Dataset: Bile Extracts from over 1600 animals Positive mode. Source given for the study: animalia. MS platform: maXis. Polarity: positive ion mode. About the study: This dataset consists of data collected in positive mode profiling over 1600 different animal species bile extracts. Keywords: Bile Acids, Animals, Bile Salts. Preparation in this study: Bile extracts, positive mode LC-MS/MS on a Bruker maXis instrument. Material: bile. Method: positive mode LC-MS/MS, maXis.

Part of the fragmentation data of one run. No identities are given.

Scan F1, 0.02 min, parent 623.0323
540.0082:100 623.0336:85 477.9870:38 558.0143:33 475.9922:22 393.9691:21 455.9889:19 413.9735:15 415.9717:15 331.9513:13 541.0107:12 351.9589:8 290.9321:6 457.9828:6 395.9687:6 333.9442:5 269.9361:5 478.9846:5

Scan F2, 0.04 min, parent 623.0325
540.0063:100 623.0324:89 477.9880:40 558.0173:32 475.9942:23 393.9686:20 455.9875:18 413.9745:14 415.9679:11 331.9525:10 351.9576:10 541.0070:9 289.9392:7 457.9859:6 478.9898:5 395.9644:5 353.9541:5 329.9551:4

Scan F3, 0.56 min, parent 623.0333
540.0056:100 623.0334:91 477.9915:40 393.9703:30 558.0163:29 475.9885:26 455.9862:24 413.9760:15 415.9746:15 331.9548:11 289.9422:10 541.0112:9 290.9288:8 457.9797:7 351.9546:7 539.9139:7 329.9571:6 373.9707:6

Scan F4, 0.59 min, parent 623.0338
540.0047:100 623.0358:94 558.0175:41 477.9925:32 393.9672:27 475.9945:26 455.9865:23 415.9735:22 413.9749:13 331.9527:12 351.9568:10 541.0053:9 457.9870:8 289.9451:7 478.9940:6 373.9671:6 559.0262:6 290.9357:6

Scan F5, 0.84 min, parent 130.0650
130.0648:100 103.0571:19

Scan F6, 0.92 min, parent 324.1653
233.0353:100 153.0729:74 186.0783:74 251.0395:60 204.0886:42 168.0669:39 228.0883:37 215.0274:36 152.0686:33 222.0965:25 169.0624:25 229.0944:22 264.1065:20 171.0824:14 114.0428:14 149.1124:13 138.1002:12 211.1206:11

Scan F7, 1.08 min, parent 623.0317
540.0047:100 623.0312:91 477.9892:40 558.0179:29 393.9711:26 475.9956:23 455.9863:22 413.9768:17 415.9718:14 331.9496:11 541.0067:10 289.9414:9 457.9807:8 351.9548:7 125.9928:7 333.9505:6 287.9493:6 329.9549:6

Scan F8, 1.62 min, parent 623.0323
540.0067:100 623.0328:95 477.9893:40 558.0169:36 393.9654:22 475.9965:21 455.9839:20 415.9707:16 413.9743:15 541.0069:14 331.9501:12 289.9443:11 457.9826:8 351.9550:8 373.9633:6 269.9366:6 478.9908:5 329.9591:5

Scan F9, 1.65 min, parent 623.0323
540.0061:100 623.0323:89 558.0164:36 477.9880:33 475.9923:28 393.9677:26 455.9868:19 413.9784:15 331.9565:15 541.0074:12 415.9691:12 289.9426:10 351.9623:9 125.9937:8 291.9373:6 287.9413:6 311.9482:6 457.9825:6

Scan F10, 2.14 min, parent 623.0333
540.0054:100 623.0295:79 477.9888:42 558.0198:31 393.9700:27 475.9952:21 455.9865:20 413.9723:17 331.9529:15 415.9718:13 541.0062:13 351.9593:9 457.9831:8 289.9425:7 353.9578:6 269.9371:6 291.9384:5 329.9602:5

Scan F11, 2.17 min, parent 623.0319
540.0042:100 623.0332:95 477.9907:42 558.0143:37 393.9703:24 475.9933:24 455.9863:22 413.9766:17 415.9713:17 331.9505:15 351.9559:12 541.0040:10 457.9875:7 289.9444:7 269.9395:6 287.9505:6 373.9669:6 291.9427:5

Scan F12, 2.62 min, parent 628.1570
301.0720:100 355.0580:20 285.0025:18 302.0799:11 299.0567:9 223.0608:9 303.0083:8 625.0345:7 301.1173:7 167.0481:7 349.0576:7 356.0695:7 146.0654:6 301.0025:6 357.0574:5 350.1465:5 226.0408:5 351.0887:5

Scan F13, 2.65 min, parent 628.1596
301.0744:100 302.0709:18 355.0656:14 225.0373:10 299.0551:7 349.2411:7 373.0807:7 360.0396:6 223.0536:6 303.0261:6 303.0807:6 285.0100:6 372.1130:6 371.0808:5 356.0678:5 625.0328:5 179.0261:5 323.0546:5

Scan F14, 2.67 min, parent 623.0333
540.0034:100 623.0334:87 477.9898:38 558.0138:38 393.9727:22 475.9978:19 455.9886:19 413.9770:16 415.9738:15 331.9527:13 541.0108:13 351.9633:11 289.9420:7 204.9754:6 333.9489:6 291.9383:5 457.9902:5 269.9397:5

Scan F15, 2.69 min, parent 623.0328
540.0082:100 623.0318:85 558.0178:35 477.9886:34 455.9879:24 393.9693:22 475.9907:19 413.9802:16 415.9703:15 541.0118:14 331.9501:13 351.9609:11 457.9848:7 373.9643:7 289.9410:6 353.9538:6 290.9301:6 269.9386:6

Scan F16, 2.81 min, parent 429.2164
226.1064:100 113.0260:17 248.0937:12 321.1468:11 224.0665:10 184.0729:8 227.1018:8 229.1592:8 247.1039:8 250.1013:8 427.1141:7 327.0690:7 170.1008:7 325.1327:6 263.1341:6 271.0760:6 224.1144:6 140.0352:6

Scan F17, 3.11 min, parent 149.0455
133.0163:100 109.5331:74 135.0878:66 105.0666:61

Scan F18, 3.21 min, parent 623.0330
540.0070:100 623.0342:90 477.9892:38 558.0167:32 393.9695:25 475.9943:22 455.9840:21 413.9777:21 331.9544:15 415.9716:13 351.9608:12 541.0049:12 289.9418:10 457.9818:8 373.9614:6 125.9931:6 353.9546:6 290.9277:5

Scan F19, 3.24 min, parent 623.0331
540.0071:100 623.0313:96 477.9886:43 558.0181:33 475.9888:26 455.9857:22 393.9666:22 413.9786:14 415.9732:13 541.0018:13 331.9506:11 351.9549:10 289.9409:8 457.9847:7 353.9545:6 291.9395:6 478.9841:6 333.9478:5

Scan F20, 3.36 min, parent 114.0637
110.0727:100 95.0629:18 111.0763:14 99.0457:11 114.0662:10 110.0424:7 111.0520:5 109.0547:4

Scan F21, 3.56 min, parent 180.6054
164.1306:100 163.1233:100 96.0681:58 136.0996:49 95.0624:31 137.1072:25 164.0919:21 135.0943:19 152.0679:15 141.1021:14 164.0743:14 121.0789:12 142.0845:11 95.0370:11 123.0971:10 147.0851:9 149.1076:9 165.1427:9

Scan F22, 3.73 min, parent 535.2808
535.2820:100 410.2712:28 148.0041:14 518.2235:10 484.2471:10 411.2705:10 500.2119:10 462.2654:9 208.0636:7 217.1578:6 519.2164:5 199.1474:4 126.0200:4 409.2870:3 194.1165:3 161.1344:3 337.2502:3 410.1794:3

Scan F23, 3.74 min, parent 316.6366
194.0838:100 148.0737:81 227.1223:46 229.1337:36 166.0864:34 257.1289:28 289.1553:27 259.1387:17 217.9907:17 255.1108:16 176.0724:15 269.1092:15 299.1330:13 116.0747:12 272.1130:12 273.1568:11 166.0558:11 228.1338:11

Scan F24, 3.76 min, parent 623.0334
540.0068:100 623.0316:91 477.9894:36 558.0173:31 475.9964:22 393.9702:22 455.9888:21 413.9776:16 415.9735:14 331.9545:12 541.0104:11 351.9583:10 289.9409:8 457.9819:7 287.9461:6 353.9577:6 290.9270:5 373.9666:5

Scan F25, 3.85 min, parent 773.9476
462.2658:100 463.2691:27 480.2775:12 464.2680:9 337.2507:8 498.2859:4 481.2797:4 382.2044:4 126.0232:3 199.1463:3 319.2410:3 465.2708:2

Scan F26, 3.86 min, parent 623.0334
540.0062:100 623.0324:90 558.0186:37 477.9896:36 475.9919:27 393.9707:24 455.9874:20 413.9768:18 415.9712:14 541.0076:13 331.9542:12 351.9604:10 457.9821:8 289.9418:7 478.9861:6 287.9454:5 353.9552:5 373.9622:5

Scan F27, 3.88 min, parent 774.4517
462.2681:100 463.2671:30 480.2772:17 337.2531:12 464.2665:10 199.1484:9 481.2849:6 161.1343:5 465.2725:4 208.0596:4 260.1828:3 126.0252:3 462.1397:3 460.2476:3 382.1973:2 480.2131:2 498.2695:2 320.2479:2

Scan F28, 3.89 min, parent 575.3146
575.3159:100 450.2998:30 451.3008:10 522.2451:3 126.0242:2 233.1399:2 449.3096:2 462.2597:2 452.3182:2 199.1432:1 234.1411:1 463.2532:1 451.2386:1 554.2501:1 194.1143:1 534.2266:1 540.2552:1 337.2572:1

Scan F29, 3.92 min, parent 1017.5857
448.2491:100 484.2722:49 466.2576:38 449.2534:35 502.2820:30 323.2350:27 462.2681:16 324.2400:13 480.2776:11 450.2477:10 467.2635:10 503.2882:9 485.2681:9 486.2745:7 341.2408:6 468.2555:6 481.2890:5 281.2232:5

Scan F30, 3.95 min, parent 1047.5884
478.2604:100 496.2694:54 514.2813:45 479.2634:31 497.2727:17 462.2665:13 532.2928:12 480.2657:12 515.2842:11 460.2514:9 536.2626:6 498.2756:6 516.2834:5 463.2697:5 335.2355:5 533.2936:3 307.2403:3 126.0241:3

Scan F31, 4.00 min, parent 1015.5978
480.2764:100 498.2867:80 462.2659:79 516.2971:46 481.2786:28 463.2665:24 499.2909:24 517.3029:15 464.2731:13 482.2825:11 500.2881:7 1013.5800:5 1001.5843:5 337.2483:4 518.3002:4 496.2704:4 478.2614:4 1015.5982:3

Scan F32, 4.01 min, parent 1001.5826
462.2652:100 480.2758:83 498.2869:31 481.2818:30 463.2688:26 337.2491:20 464.2778:19 450.2647:17 482.2788:13 499.2903:11 516.2954:9 465.2843:8 451.2712:7 338.2523:6 500.2746:5 468.2756:5 478.2614:4 483.2746:4

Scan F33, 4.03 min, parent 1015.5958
464.2809:100 480.2763:78 462.2657:69 465.2839:31 481.2804:24 498.2869:22 463.2685:20 482.2882:18 337.2506:12 466.2838:9 516.2972:7 499.2896:6 483.2884:4 500.2979:4 522.2869:3 338.2540:3 339.2668:3 208.0640:3

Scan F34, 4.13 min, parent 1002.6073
464.2808:100 465.2841:40 482.2912:19 466.2822:11 483.2946:6 500.3011:4 339.2670:3 467.2832:2

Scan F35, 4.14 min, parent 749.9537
464.2802:100 465.2844:30 482.2914:11 466.2819:8 483.2927:4 339.2673:4 500.3029:2

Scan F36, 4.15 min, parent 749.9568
464.2809:100 465.2841:30 482.2913:11 466.2825:9 339.2668:4 483.2923:3 500.3034:2

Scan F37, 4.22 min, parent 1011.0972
464.2821:100 522.2828:83 482.2913:48 465.2849:29 523.2866:25 500.3055:17 483.2947:12 999.6113:9 466.2822:9 462.2677:8 480.2838:8 484.2955:7 524.2910:7 516.3018:6 504.2725:6 498.2883:6 1000.6108:5 501.3041:4

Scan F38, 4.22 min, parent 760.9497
464.2815:100 522.2861:48 465.2842:31 504.2735:29 486.2631:23 523.2878:20 482.2889:13 466.2808:9 505.2751:8 487.2627:6 483.3004:4 524.2911:3 339.2664:3 480.2790:3 148.0049:3 462.2641:2 201.1644:2 467.2808:2

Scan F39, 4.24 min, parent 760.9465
464.2816:100 522.2858:60 465.2815:28 504.2741:25 486.2649:22 523.2866:19 482.2923:12 466.2826:10 487.2702:8 524.2921:8 505.2719:6 464.1884:6 483.2909:4 462.2697:4 339.2621:4 522.2020:3 201.1652:3 148.0030:3

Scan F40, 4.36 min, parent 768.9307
464.2819:100 465.2849:39 482.2930:9 502.2282:8 522.2915:8 466.2903:7 503.2298:5 464.1822:5 339.2513:4 340.2810:4 504.2686:4 126.0234:4 467.2871:4 175.1080:4 208.0614:3 215.1789:3 316.1549:3 466.1702:3

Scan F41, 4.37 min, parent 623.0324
540.0056:100 623.0328:85 477.9882:39 558.0152:33 393.9694:23 475.9930:22 455.9868:19 415.9732:16 413.9751:12 331.9544:11 541.0058:10 351.9595:10 457.9821:7 289.9424:6 287.9482:5 291.9394:5 391.9760:5 353.9542:4

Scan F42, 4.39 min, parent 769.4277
464.2824:100 465.2844:32 522.2876:10 466.2646:9 486.2618:8 482.2905:8 504.2715:8 339.2651:7 502.2226:7 208.0635:4 215.1810:4 201.1698:4 523.2867:4 467.2901:4 482.2412:3 189.1462:3 520.2330:3 467.2173:2

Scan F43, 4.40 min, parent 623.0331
623.0333:100 540.0064:100 477.9902:46 558.0175:39 475.9950:25 393.9700:21 455.9850:20 415.9691:15 413.9760:14 541.0101:13 331.9516:12 351.9580:10 289.9406:8 457.9866:7 478.9843:5 395.9651:5 373.9644:5 247.9317:5

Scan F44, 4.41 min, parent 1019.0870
464.2801:100 522.2849:51 482.2961:36 465.2861:35 466.2865:20 500.3029:15 523.2894:12 483.2937:11 1001.5331:5 501.2999:5 462.2660:5 965.5023:5 523.2245:4 484.2842:4 524.2894:4 504.2661:4 465.1796:4 1002.5582:3

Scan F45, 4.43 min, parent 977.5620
478.2604:100 464.2808:88 479.2642:27 465.2854:24 353.2465:11 482.2927:9 480.2579:8 466.2800:8 460.2523:6 335.2371:5 354.2511:3 208.0638:3 126.0222:3 483.2881:2 339.2663:2

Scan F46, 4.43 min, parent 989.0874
464.2810:100 478.2609:55 482.2929:40 465.2856:31 479.2619:17 500.3012:15 483.2946:11 466.2842:9 480.2573:6 501.2992:6 464.1714:3 484.2955:3 502.3065:3

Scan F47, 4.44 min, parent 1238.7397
464.2804:100 482.2929:87 500.3038:49 999.6080:47 465.2842:29 1000.6134:27 483.2938:26 478.2617:25 501.3040:14 1001.6006:12 466.2799:9 479.2605:8 484.2931:7 502.2964:5 981.6036:5 1002.6104:5 982.6022:4 480.2680:3

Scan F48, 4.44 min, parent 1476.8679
464.2808:100 482.2906:92 500.3043:48 999.6082:35 465.2856:34 483.2956:26 1000.6114:22 478.2633:21 501.3058:13 466.2768:11 1001.6230:8 479.2650:7 484.3008:7 1001.5888:7 981.6005:4 1002.6036:4 977.5720:3 502.2909:3

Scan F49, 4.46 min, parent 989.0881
464.2822:100 478.2611:51 482.2933:39 465.2848:27 479.2643:17 500.3043:17 483.2962:13 466.2851:8 480.2594:5 484.2931:4 501.3058:4

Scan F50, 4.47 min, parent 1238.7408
464.2816:100 482.2916:72 500.3026:51 999.6071:48 465.2864:30 1000.6091:27 483.2976:25 478.2574:21 501.3051:14 1001.6119:13 466.2802:10 479.2638:7 484.2928:7 1002.6096:5 977.5599:5 981.5914:4 502.3034:4 480.2596:3

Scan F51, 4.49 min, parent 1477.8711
464.2817:100 482.2931:76 500.3040:47 999.6061:33 465.2863:30 483.2947:21 1000.6067:18 478.2594:18 501.3049:12 1001.6088:9 466.2816:7 484.2947:6 479.2645:5 981.6013:4 502.3016:4 1002.6077:3 977.5581:3

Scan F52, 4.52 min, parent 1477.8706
464.2796:100 482.2919:74 500.3015:42 999.6075:33 465.2857:31 1000.6098:22 483.2971:21 478.2603:19 501.3088:10 1001.6060:8 466.2867:8 479.2654:7 484.2953:6 502.3017:4 999.4650:4 977.5594:3 1002.6153:3 981.5909:3

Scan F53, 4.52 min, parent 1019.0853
464.2811:100 522.2860:64 482.2925:36 465.2829:30 500.3015:18 466.2832:13 523.2899:11 478.2646:9 501.3133:7 483.2900:7 462.2656:6 965.5156:6 504.2760:5 484.2852:5 504.2385:4 1001.5492:4 999.6161:4 544.2707:4

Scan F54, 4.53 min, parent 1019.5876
464.2831:100 522.2863:57 482.2909:33 465.2821:32 500.3020:16 523.2872:16 483.2911:10 466.2834:8 504.2767:7 524.2939:5 478.2541:5 999.6121:4 965.5046:4 1000.6082:4 501.3081:4 463.2510:3 484.2930:3 462.2531:3

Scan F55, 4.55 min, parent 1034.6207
464.2825:100 482.2910:38 465.2843:25 500.3039:14 483.2918:12 466.2836:10 522.2820:7 965.5062:7 484.2964:6 501.3098:5 983.5320:4 482.1775:4 523.2690:4 478.2610:3 1000.6139:3 522.2500:3 502.3174:3 967.5142:2

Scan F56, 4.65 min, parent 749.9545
464.2806:100 465.2861:32 482.2881:10 466.2841:8 483.2968:3 339.2635:3 500.2992:3

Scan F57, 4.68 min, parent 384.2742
163.1511:100 121.1029:72 384.2690:67 107.0891:54 327.0753:40 232.1207:25 144.1004:25 121.0776:15 109.1043:14 95.0854:12 213.0786:11 197.1402:11 97.0632:10 123.1152:9 164.1467:9 164.1242:9 122.1027:8 181.1366:8

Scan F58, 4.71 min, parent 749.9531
464.2811:100 465.2847:32 482.2923:14 466.2809:8 339.2690:5 500.3035:5 522.2861:4 483.2971:4 478.2565:3 215.1802:2 208.0611:2 467.2866:2 252.2071:2

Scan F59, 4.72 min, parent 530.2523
308.1652:100 145.0603:91 222.1845:83 280.1743:67 399.3254:59 199.0704:44 211.0692:38 179.0485:31 381.3135:30 223.1702:30 263.1496:30 239.1476:25 455.2102:24 281.1573:21 298.1833:21 163.1450:20 262.1706:19 151.0205:19

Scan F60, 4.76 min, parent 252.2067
252.2066:100 139.0758:48 126.0685:24 124.0538:19 182.1967:16 224.2083:13 139.0485:7 140.0805:5 195.1398:4 149.1358:4 125.0497:4 124.0278:3 153.0877:3 197.1149:3 213.0664:3 179.1475:3 191.1365:2 111.0675:2

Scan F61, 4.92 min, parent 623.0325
540.0065:100 623.0344:94 477.9886:45 558.0183:32 475.9911:23 393.9677:21 455.9852:20 413.9758:15 415.9737:14 331.9558:12 541.0104:12 351.9583:8 353.9569:8 478.9878:7 457.9878:7 289.9438:7 204.9760:5 287.9450:5

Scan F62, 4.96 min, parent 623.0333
540.0069:100 623.0328:94 477.9907:41 558.0190:31 393.9697:25 455.9872:23 475.9942:22 413.9750:19 415.9724:16 541.0131:12 331.9529:11 351.9617:11 289.9459:8 457.9814:7 353.9556:7 329.9594:6 287.9503:5 269.9354:5

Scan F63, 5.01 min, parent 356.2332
296.1732:100 182.1288:94 297.2013:67 144.1014:54 133.0676:49 105.0727:27 253.1190:23 195.1729:20 97.1032:19 177.1618:18 183.1322:18 149.1319:13 121.1038:12 145.1058:12 111.1147:12 134.0699:11 215.1795:11 241.1240:10

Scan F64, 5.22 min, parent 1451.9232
466.2968:100 967.6144:92 968.6182:59 484.3069:55 467.2999:28 969.6180:26 485.3104:17 970.6133:11 468.2979:9 486.3112:6 482.2933:3 506.2850:3 469.3059:3 971.6229:2

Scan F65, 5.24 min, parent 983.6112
464.2798:100 466.2940:64 465.2850:31 467.2964:19 506.2902:15 482.2923:11 488.2788:6 468.2966:6 483.2959:4 126.0243:4 341.2805:4 208.0626:4 507.2885:4 484.2957:4 489.2809:3 522.2761:3 339.2647:2 500.2986:2

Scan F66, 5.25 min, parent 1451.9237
466.2970:100 967.6115:36 484.3098:31 467.2993:30 968.6231:22 969.6210:11 485.3062:7 468.2985:7 970.6143:5 482.2976:3 486.3028:3 484.2256:3 506.2982:2

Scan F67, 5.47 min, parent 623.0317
540.0060:100 623.0301:97 477.9890:41 558.0144:30 393.9693:28 475.9954:26 415.9700:23 455.9884:21 413.9764:17 331.9523:15 541.0123:15 289.9442:10 351.9621:9 457.9792:7 478.9888:6 309.9527:6 476.9862:6 287.9464:6

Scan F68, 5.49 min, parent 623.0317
540.0068:100 623.0307:99 477.9911:42 558.0150:32 393.9691:26 475.9925:22 455.9885:17 415.9692:16 331.9500:13 413.9729:13 541.0004:11 457.9788:8 351.9540:6 373.9608:6 353.9529:5 289.9370:5 333.9484:5 411.9789:5

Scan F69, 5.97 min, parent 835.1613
509.0850:100 509.5859:55 518.0943:42 364.0602:36 373.0666:32 518.5934:24 510.0863:16 529.6001:12 355.0495:11 519.0818:8 530.1003:6 327.0739:5 510.5807:5 365.0632:5 346.0543:4 376.0668:4 429.3316:3 527.0999:3

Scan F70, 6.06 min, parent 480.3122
184.0733:100 104.1089:56 339.2854:30 181.0261:26 125.0000:22 240.0995:18 340.2859:7 149.1351:6 308.2870:6 185.0783:6 98.9861:4 135.1194:4 143.0147:4 309.2922:4 215.1776:4 121.1044:3 306.2867:3 159.1178:3

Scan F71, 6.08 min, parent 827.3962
327.0754:100 465.2964:20 464.2830:18 328.0786:18 215.1818:6 367.3394:6 466.3048:5 184.0753:4 466.2741:3 201.1650:3 459.2442:3 175.1496:3 326.9802:3 244.2163:2 189.1673:2 467.3110:2 329.0896:2 203.1812:2

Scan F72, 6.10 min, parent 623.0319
540.0061:100 623.0312:97 477.9885:45 299.1261:40 558.0142:38 455.9831:27 475.9919:23 184.0721:19 393.9672:18 415.9737:17 327.0781:16 413.9749:15 541.0092:13 351.9612:12 331.9596:11 245.0798:11 125.9926:8 349.0582:7

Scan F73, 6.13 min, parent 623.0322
540.0057:100 623.0302:92 477.9891:40 558.0167:32 393.9689:29 455.9876:25 475.9941:23 299.1189:15 413.9774:14 415.9699:14 541.0084:12 327.0789:11 457.9812:11 351.9621:10 184.0754:10 373.9645:9 331.9523:9 329.9532:8

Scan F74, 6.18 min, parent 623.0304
540.0062:100 623.0314:86 477.9848:29 558.0178:25 475.9985:22 393.9664:19 455.9878:18 413.9756:17 415.9656:13 351.9593:13 331.9508:11 184.0756:9 457.9799:9 289.9422:8 541.0121:8 475.9372:6 478.9836:6 269.9325:6
